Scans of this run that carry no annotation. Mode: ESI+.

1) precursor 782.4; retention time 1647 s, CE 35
764.6	37
763.8	100
762.0	28
747.2	20
746.0	41
735.8	11
667.9	33
636.3	38
618.3	23
608.3	17
600.4	18
591.2	19
480.3	16
333.2	27

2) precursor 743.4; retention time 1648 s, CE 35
734.0	9
726.4	29
725.3	100
724.3	27
722.9	14
713.3	9
707.1	29
704.9	10
699.4	17
629.7	9
628.9	20
565.8	10
436.2	9
255.1	11

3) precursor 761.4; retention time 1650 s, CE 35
744.4	46
743.2	100
742.4	32
741.0	18
729.0	12
726.0	16
724.9	25
723.0	10
714.8	13
701.1	10
698.0	10
647.8	9
646.9	31
360.1	18

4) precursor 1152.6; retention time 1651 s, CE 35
1134.7	49
1133.9	35
1131.9	10
1116.8	10
1115.7	14
1024.6	18
1006.5	39
954.6	9
723.5	100
705.3	14
652.4	44
624.4	9
612.3	9
430.3	9

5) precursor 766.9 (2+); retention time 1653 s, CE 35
1104.6	22
1103.8	36
758.0	67
749.6	52
748.9	100
748.1	98
747.1	24
746.1	27
731.1	47
730.2	43
720.9	21
652.8	31
652.0	29
430.2	47

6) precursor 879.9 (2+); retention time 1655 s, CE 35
1329.6	7
1152.6	6
1053.5	8
954.4	7
862.2	8
861.3	9
853.5	3
844.1	3
843.3	4
767.1	100
765.8	4
758.0	4
589.1	5
430.3	7

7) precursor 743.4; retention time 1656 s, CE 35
726.5	24
725.7	49
725.0	100
724.0	14
723.0	16
713.0	8
710.8	8
708.2	12
706.9	33
699.6	26
629.0	31
607.1	8
320.2	9
255.2	9

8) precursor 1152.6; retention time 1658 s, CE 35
1135.7	22
1134.8	68
1133.7	37
1116.5	20
1115.7	16
1108.6	11
1006.5	35
973.8	11
723.5	100
705.4	22
695.6	13
652.3	39
624.3	16
606.4	14

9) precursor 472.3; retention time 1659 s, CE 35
462.8	9
455.0	46
454.1	100
453.5	33
452.0	9
439.9	8
436.2	20
428.9	11
428.0	14
427.0	15
426.0	22
272.2	15
255.2	46
175.2	10

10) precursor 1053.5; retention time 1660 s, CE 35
1036.0	47
1035.3	100
1034.6	87
1017.3	28
1016.5	31
993.2	33
989.0	24
938.8	67
925.4	21
907.6	65
842.3	43
624.4	77
612.5	28
553.3	31

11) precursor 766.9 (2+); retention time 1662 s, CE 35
1276.7	11
758.0	36
749.0	100
748.1	41
747.3	17
746.2	29
734.8	10
730.8	22
729.2	14
694.1	12
652.9	22
652.0	20
629.3	11
430.4	12

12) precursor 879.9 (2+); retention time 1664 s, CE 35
1329.6	12
1152.7	8
1053.6	9
954.5	8
862.7	13
861.7	25
844.0	9
836.3	7
767.6	81
766.9	100
765.9	9
758.2	9
589.2	9
430.3	9

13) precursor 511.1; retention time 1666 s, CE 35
501.3	15
494.0	61
493.1	100
492.3	68
491.1	13
474.9	33
467.0	25
466.0	14
416.6	15
397.0	13
350.1	28
301.7	13
300.1	37
232.0	23

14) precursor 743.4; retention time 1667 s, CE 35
726.4	16
725.6	100
724.8	93
724.0	12
722.9	22
711.0	14
707.5	24
706.8	38
699.6	28
697.6	16
630.0	13
628.9	39
606.9	12
255.2	16

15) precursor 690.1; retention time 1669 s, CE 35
673.0	78
671.8	100
670.9	16
669.9	29
657.9	13
653.9	28
631.0	18
583.3	36
575.9	18
555.3	17
513.2	28
481.3	24
479.3	58
478.5	17

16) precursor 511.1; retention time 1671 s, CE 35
494.1	46
493.1	100
492.3	49
491.0	11
481.1	10
475.0	13
467.0	18
466.1	11
416.7	11
397.0	9
350.1	20
302.2	14
300.1	28
232.1	14

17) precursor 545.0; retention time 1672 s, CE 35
528.1	59
527.1	100
526.3	46
525.1	11
524.0	11
513.1	10
508.9	24
501.1	14
500.0	12
498.9	10
454.1	10
450.9	16
438.1	15
430.7	15

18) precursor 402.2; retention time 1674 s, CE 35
401.9	8
387.0	40
386.0	27
385.0	39
384.0	100
383.2	77
367.3	11
366.0	11
360.8	10
270.2	12
250.0	9
233.1	14
215.0	10
175.0	18

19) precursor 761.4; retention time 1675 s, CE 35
752.3	10
744.3	41
743.1	100
742.0	9
740.9	19
739.5	9
724.8	23
723.0	9
715.0	9
701.5	9
697.5	9
696.6	29
647.1	23
646.4	28

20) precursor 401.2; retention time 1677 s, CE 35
386.0	18
385.1	39
384.3	15
383.2	100
382.5	30
380.9	6
365.1	10
360.0	5
357.0	4
355.0	5
307.0	6
270.1	11
233.2	11
215.1	7

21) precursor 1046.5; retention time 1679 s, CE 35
1029.5	26
1028.7	24
1028.0	15
1014.6	2
1011.7	3
1010.6	4
1009.8	7
1007.9	2
985.9	4
931.5	100
913.6	18
802.5	45
457.1	3
427.0	2

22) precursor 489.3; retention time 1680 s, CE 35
479.8	12
472.0	50
471.1	100
470.5	52
469.0	13
454.2	20
453.1	21
445.0	19
443.0	12
401.0	19
395.0	15
357.1	18
343.3	11
248.1	28

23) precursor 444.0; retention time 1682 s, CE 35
427.0	26
426.1	100
425.2	38
424.0	8
415.9	8
412.0	19
408.1	14
401.2	10
400.2	29
399.4	9
398.1	12
328.3	20
272.1	8
222.3	8

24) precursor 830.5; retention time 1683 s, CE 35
813.4	50
812.5	100
811.7	71
809.9	16
800.3	11
795.4	17
794.5	15
793.7	16
783.8	20
769.5	11
731.4	20
730.4	46
715.9	25
715.2	11

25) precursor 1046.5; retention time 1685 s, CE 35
1029.6	25
1028.7	24
1027.8	6
1016.6	3
1011.6	3
1010.4	4
985.6	3
931.5	100
913.5	17
802.5	44
784.5	3
715.6	2
585.4	2
474.3	3

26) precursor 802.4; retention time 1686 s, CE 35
785.4	59
784.2	100
781.8	12
772.6	21
771.8	12
768.5	9
767.5	9
766.6	11
765.8	15
757.4	9
687.8	17
585.4	8
474.4	12
428.2	9

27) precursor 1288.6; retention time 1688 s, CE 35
1271.7	3
1270.7	100
1270.0	8
1253.8	2
1252.9	3
1252.0	2
1159.7	7
1046.5	3
1029.7	1
931.6	29
913.6	6
896.3	2
802.6	12
715.5	1

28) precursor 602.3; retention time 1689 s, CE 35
593.2	3
585.4	65
584.3	100
581.7	2
572.1	2
570.0	2
567.3	3
566.1	4
556.0	3
524.3	3
511.0	4
487.8	3
455.4	2
410.1	2

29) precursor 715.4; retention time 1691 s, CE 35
705.9	13
698.2	59
697.1	100
696.3	17
695.0	14
681.5	27
680.4	24
678.9	30
671.8	11
670.9	11
669.9	14
600.8	24
595.1	12
457.1	14

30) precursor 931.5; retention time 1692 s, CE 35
913.8	100
912.9	34
911.9	4
909.2	5
894.9	12
885.4	5
880.2	4
871.4	4
816.8	9
802.6	25
772.5	5
720.1	8
539.3	5
440.1	4

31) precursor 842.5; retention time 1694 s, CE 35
825.6	16
824.4	100
821.9	12
812.4	14
805.8	12
798.5	47
780.6	11
727.9	13
571.4	10
553.4	11
535.2	16
454.2	9
436.1	28
255.2	10

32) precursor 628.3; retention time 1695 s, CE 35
611.2	45
610.0	73
607.9	10
594.3	11
593.2	8
583.6	13
556.3	73
549.4	12
530.3	15
513.5	21
400.2	100
385.2	21
383.2	15
328.2	17

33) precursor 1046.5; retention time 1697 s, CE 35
1029.5	28
1028.6	30
1027.9	29
1026.9	4
1016.5	3
1011.8	3
1010.1	6
998.7	3
997.1	3
967.3	3
931.6	100
913.5	18
802.5	47
784.4	3

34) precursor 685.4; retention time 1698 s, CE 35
675.9	4
668.5	17
667.8	15
667.0	26
666.2	4
664.9	6
649.8	4
649.0	8
641.6	6
571.0	5
557.5	100
556.9	17
540.5	4
539.4	17

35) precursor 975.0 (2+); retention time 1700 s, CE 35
1329.6	19
1275.7	12
1160.6	59
958.4	27
957.3	100
956.2	37
938.3	12
846.5	26
829.6	18
828.4	14
797.0	14
771.4	18
718.3	12
603.4	33

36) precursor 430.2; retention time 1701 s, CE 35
413.0	18
412.1	100
411.3	14
394.1	12
386.1	7
342.1	10
333.2	14
302.1	22
301.2	8
284.1	49
276.2	8
258.2	11
240.1	8
155.0	9

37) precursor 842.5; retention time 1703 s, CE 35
825.5	24
824.5	100
823.6	31
812.3	12
806.2	19
798.7	42
780.4	9
727.8	16
631.2	13
571.3	9
553.3	14
535.1	15
454.2	11
436.0	25

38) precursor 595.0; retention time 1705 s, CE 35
578.0	52
577.0	100
576.3	50
558.7	28
550.4	16
513.1	18
481.1	27
475.0	42
472.1	17
417.9	78
386.2	14
352.1	56
266.0	54
232.0	15

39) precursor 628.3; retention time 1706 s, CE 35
611.2	62
610.5	45
609.8	76
609.1	11
591.9	16
584.0	18
556.3	67
530.4	15
514.0	12
513.3	26
400.2	100
385.3	23
383.2	21
328.3	11

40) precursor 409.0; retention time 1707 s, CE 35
392.1	27
391.0	100
390.2	31
389.0	8
381.0	10
367.3	7
365.1	12
363.2	11
323.2	20
318.1	15
315.0	6
295.0	6
266.0	10
232.0	16

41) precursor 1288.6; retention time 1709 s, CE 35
1271.8	3
1270.7	100
1270.0	12
1252.4	7
1240.8	4
1205.7	2
1159.7	4
1046.7	2
931.5	39
913.7	5
802.5	13
672.6	2
651.3	3
610.4	2

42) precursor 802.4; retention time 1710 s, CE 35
785.3	42
784.2	100
783.2	17
782.0	11
772.7	9
771.1	7
766.0	36
764.8	9
763.7	16
758.6	7
757.6	6
755.9	9
687.8	26
592.5	7

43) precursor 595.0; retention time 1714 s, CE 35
578.1	27
577.4	36
576.7	100
558.8	31
557.1	12
551.1	12
513.3	21
500.9	13
481.0	19
475.0	42
418.0	74
352.1	32
265.9	55
232.1	13

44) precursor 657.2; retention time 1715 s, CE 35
647.4	34
640.1	14
639.1	100
638.3	26
637.0	22
624.9	9
621.0	26
612.9	11
610.8	11
562.9	10
542.6	14
539.0	8
366.2	33
204.1	9

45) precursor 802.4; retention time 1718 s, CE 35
786.2	8
785.3	47
784.1	100
783.1	15
782.0	18
772.4	17
765.8	28
763.9	14
758.9	8
757.8	15
755.8	17
738.7	10
687.8	37
666.1	9

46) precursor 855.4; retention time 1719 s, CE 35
838.5	100
837.7	56
836.7	63
834.8	16
827.6	10
819.1	29
810.5	9
808.6	11
792.1	10
783.6	22
741.4	16
740.6	29
612.3	13
400.3	20

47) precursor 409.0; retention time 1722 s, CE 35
392.0	24
391.0	100
390.2	37
389.1	8
380.3	10
372.8	10
365.0	12
323.1	25
322.5	10
320.0	11
318.1	18
302.1	9
266.1	9
231.9	18

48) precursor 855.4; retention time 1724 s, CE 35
838.5	97
837.8	37
836.9	100
836.0	14
834.9	13
827.5	13
818.8	23
810.7	14
808.7	12
795.8	13
783.5	34
757.5	15
740.7	41
400.2	35

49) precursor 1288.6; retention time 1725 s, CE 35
1271.7	5
1270.8	100
1269.8	12
1253.6	5
1252.3	7
1251.3	4
1159.6	7
1046.5	4
957.7	5
931.6	44
914.5	4
913.4	5
802.5	15
639.7	4

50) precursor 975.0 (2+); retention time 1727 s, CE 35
1329.7	22
1160.7	35
957.8	88
957.1	62
956.4	100
939.5	21
938.5	20
846.4	39
829.5	18
828.6	17
796.8	26
718.4	20
700.5	18
603.4	39

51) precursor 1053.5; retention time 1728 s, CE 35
1036.5	27
1035.5	100
1034.8	63
1033.4	13
1017.6	21
1016.6	19
1011.6	14
939.2	22
938.5	18
907.7	18
842.2	27
808.4	22
624.4	54
538.4	27

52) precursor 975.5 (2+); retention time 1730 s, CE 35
1329.7	18
1161.7	26
1160.6	58
958.5	15
957.8	76
956.9	100
942.6	17
939.0	19
861.6	17
846.3	16
828.4	13
797.2	33
771.3	16
603.4	19

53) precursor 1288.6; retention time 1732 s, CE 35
1271.5	4
1270.6	100
1269.5	7
1252.8	5
1251.8	4
1250.3	3
1239.4	3
1222.7	2
1159.6	8
1142.3	3
1046.6	5
931.6	46
913.9	4
802.3	6

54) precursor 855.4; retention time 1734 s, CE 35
838.4	100
837.0	100
836.1	11
834.9	28
825.3	10
819.8	12
818.9	20
810.6	18
783.5	39
740.9	33
719.0	10
645.1	9
612.4	11
400.3	28

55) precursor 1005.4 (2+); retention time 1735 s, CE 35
1566.6	100
1390.5	24
1372.5	23
1364.7	25
1121.8	30
991.6	22
987.8	79
987.1	24
986.5	32
984.4	22
883.9	27
880.4	52
751.2	34
620.3	53

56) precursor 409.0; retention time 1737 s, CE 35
392.1	26
391.0	100
390.3	42
381.2	13
380.4	10
365.0	15
364.1	9
363.1	9
323.1	38
320.2	10
318.1	17
314.7	12
266.0	14
232.0	19

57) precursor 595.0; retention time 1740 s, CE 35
585.6	13
577.9	29
576.9	100
576.1	20
575.1	21
559.1	21
551.1	16
513.1	19
481.1	9
475.0	22
472.1	13
418.0	48
352.2	22
266.0	30

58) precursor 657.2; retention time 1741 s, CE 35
647.7	32
640.1	20
639.0	100
638.2	21
636.9	9
621.0	24
618.8	9
612.7	10
563.0	9
543.0	25
520.8	9
366.1	49
274.0	9
204.1	16

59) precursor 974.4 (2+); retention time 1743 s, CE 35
1346.5	8
1345.5	15
1275.6	9
1161.7	15
1160.7	37
957.4	21
956.3	10
943.1	84
942.5	100
933.8	13
846.4	15
829.5	8
805.1	13
603.4	21

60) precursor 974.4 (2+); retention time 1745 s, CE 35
1345.6	8
1161.6	8
1160.6	19
957.5	21
956.6	8
942.8	100
933.7	6
846.4	11
829.4	5
805.2	11
788.2	5
773.2	5
717.4	11
603.3	11

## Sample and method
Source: Homo sapiens
MS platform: Thermo LTQ XL
Study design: In-gel proteomic characterization of pooled exercise-induced sweat to deepen coverage of the sweat protein content. Pooled sweat was separated on two SDS-PAGE gels with different loading (peptide-based vs protein-based), and gel slices were analysed.
Run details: treatment: exercise on treadmill; method: gel loaded with 175ug_Peptide; material: sweat; fraction: gel slice 4
Title: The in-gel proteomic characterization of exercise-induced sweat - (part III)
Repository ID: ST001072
